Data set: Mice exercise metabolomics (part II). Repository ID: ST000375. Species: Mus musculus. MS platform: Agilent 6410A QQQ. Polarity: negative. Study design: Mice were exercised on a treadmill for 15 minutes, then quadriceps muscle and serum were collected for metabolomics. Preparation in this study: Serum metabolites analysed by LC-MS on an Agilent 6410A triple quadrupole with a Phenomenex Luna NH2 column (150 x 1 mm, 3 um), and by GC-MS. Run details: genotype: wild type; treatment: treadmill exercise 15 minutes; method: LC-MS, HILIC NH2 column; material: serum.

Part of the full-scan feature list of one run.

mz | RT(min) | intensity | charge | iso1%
285.111 | 33.39 | 3.2e3 | - | -
194.916 | 33.39 | 1.7e3 | - | -
233.935 | 33.39 | 1.7e3 | - | -
115.086 | 33.39 | 1.3e3 | - | -
195.822 | 33.39 | 1.3e3 | - | -
197.818 | 33.39 | 1.3e3 | - | -
271.086 | 33.45 | 1.0e3 | - | -
195.813 | 33.47 | 1.6e3 | - | -
177.046 | 33.47 | 1.2e3 | - | -
199.807 | 33.49 | 1.0e3 | - | -
130.995 | 33.49 | 9.2e2 | - | -
265.150 | 33.49 | 8.9e2 | - | -
316.066 | 33.49 | 8.4e2 | - | -
227.206 | 33.50 | 1.3e3 | - | -
235.183 | 33.50 | 1.2e3 | - | -
272.886 | 33.52 | 8.9e2 | - | -
134.897 | 33.54 | 2.0e3 | - | -
209.071 | 33.54 | 1.2e3 | - | -
345.093 | 33.57 | 1.3e3 | - | -
336.902 | 33.59 | 1.2e3 | - | -
143.110 | 33.62 | 1.5e3 | - | -
330.925 | 33.62 | 9.8e2 | - | -
274.056 | 33.64 | 2.0e3 | - | -
263.058 | 33.64 | 1.5e3 | - | -
141.021 | 33.65 | 8.4e2 | - | -
157.126 | 33.69 | 2.7e3 | - | -
233.928 | 33.69 | 1.4e3 | - | -
230.991 | 33.69 | 1.1e3 | - | -
199.175 | 33.69 | 9.7e2 | - | -
136.941 | 33.69 | 9.2e2 | - | -
197.811 | 33.70 | 1.9e3 | - | -
234.925 | 33.72 | 1.5e3 | - | -
326.030 | 33.72 | 9.4e2 | - | -
177.042 | 33.74 | 9.6e2 | - | -
177.048 | 33.80 | 1.1e3 | - | -
325.023 | 33.82 | 1.8e3 | - | -
174.960 | 33.82 | 8.8e2 | - | -
312.914 | 33.84 | 1.4e3 | - | -
345.096 | 33.84 | 9.4e2 | - | -
250.043 | 33.84 | 9.0e2 | - | -
230.988 | 33.85 | 8.6e2 | - | -
197.813 | 33.89 | 2.0e3 | - | -
280.989 | 33.89 | 8.9e2 | - | -
274.053 | 33.90 | 2.0e3 | - | -
195.037 | 33.90 | 9.3e2 | - | -
241.219 | 33.94 | 9.6e2 | - | -
129.093 | 33.94 | 9.1e2 | - | -
283.266 | 33.95 | 3.0e3 | - | -
271.089 | 33.95 | 9.7e2 | - | -
330.976 | 33.95 | 8.3e2 | - | -
339.035 | 33.99 | 1.4e3 | - | -
326.030 | 33.99 | 8.9e2 | - | -
276.052 | 33.99 | 8.3e2 | - | -
157.125 | 34.00 | 2.4e3 | - | -
283.267 | 34.02 | 3.4e3 | - | -
258.924 | 34.02 | 2.5e3 | - | -
208.076 | 34.04 | 2.0e3 | - | -
134.900 | 34.04 | 1.7e3 | - | -
345.091 | 34.04 | 1.4e3 | - | -
250.983 | 34.04 | 9.4e2 | - | -
193.057 | 34.05 | 2.4e3 | - | -
136.938 | 34.05 | 1.2e3 | - | -
329.096 | 34.09 | 9.5e2 | - | -
314.911 | 34.10 | 1.0e3 | - | -
130.994 | 34.12 | 1.0e3 | - | -
157.127 | 34.14 | 2.3e3 | - | -
195.040 | 34.14 | 8.9e2 | - | -
284.274 | 34.14 | 8.4e2 | - | -
177.044 | 34.15 | 1.2e3 | - | -
124.010 | 34.17 | 8.9e2 | - | -
250.045 | 34.17 | 8.3e2 | - | -
193.056 | 34.19 | 2.1e3 | - | -
336.901 | 34.19 | 9.2e2 | - | -
230.986 | 34.22 | 1.1e3 | - | -
195.814 | 34.24 | 1.7e3 | - | -
325.026 | 34.24 | 1.6e3 | - | -
284.271 | 34.24 | 9.0e2 | - | -
330.085 | 34.24 | 8.5e2 | - | -
394.977 | 34.24 | 8.4e2 | - | -
256.241 | 34.25 | 1.3e3 | - | -
241.220 | 34.29 | 1.0e3 | - | -
235.182 | 34.30 | 1.1e3 | - | -
173.959 | 34.30 | 8.8e2 | - | -
171.141 | 34.34 | 2.0e3 | - | -
209.070 | 34.34 | 1.1e3 | - | -
160.844 | 34.34 | 8.5e2 | - | -
339.037 | 34.35 | 1.7e3 | 1 | 24
209.935 | 34.37 | 1.1e3 | - | -
193.058 | 34.40 | 2.4e3 | - | -
136.941 | 34.40 | 1.1e3 | - | -
287.914 | 34.40 | 9.6e2 | - | -
271.089 | 34.44 | 1.0e3 | - | -
325.023 | 34.45 | 1.9e3 | - | -
316.064 | 34.45 | 1.1e3 | - | -
234.926 | 34.52 | 1.4e3 | - | -
287.918 | 34.52 | 1.1e3 | - | -
262.065 | 34.54 | 8.5e2 | - | -
174.959 | 34.54 | 8.3e2 | - | -
263.057 | 34.65 | 2.1e3 | - | -
225.086 | 34.69 | 8.3e2 | - | -
250.042 | 34.72 | 8.7e2 | - | -
250.985 | 34.75 | 9.9e2 | - | -
233.001 | 34.77 | 8.7e2 | - | -
196.906 | 34.80 | 9.7e2 | - | -
330.974 | 34.84 | 1.0e3 | - | -
171.143 | 34.85 | 1.7e3 | - | -
263.055 | 34.90 | 1.3e3 | - | -
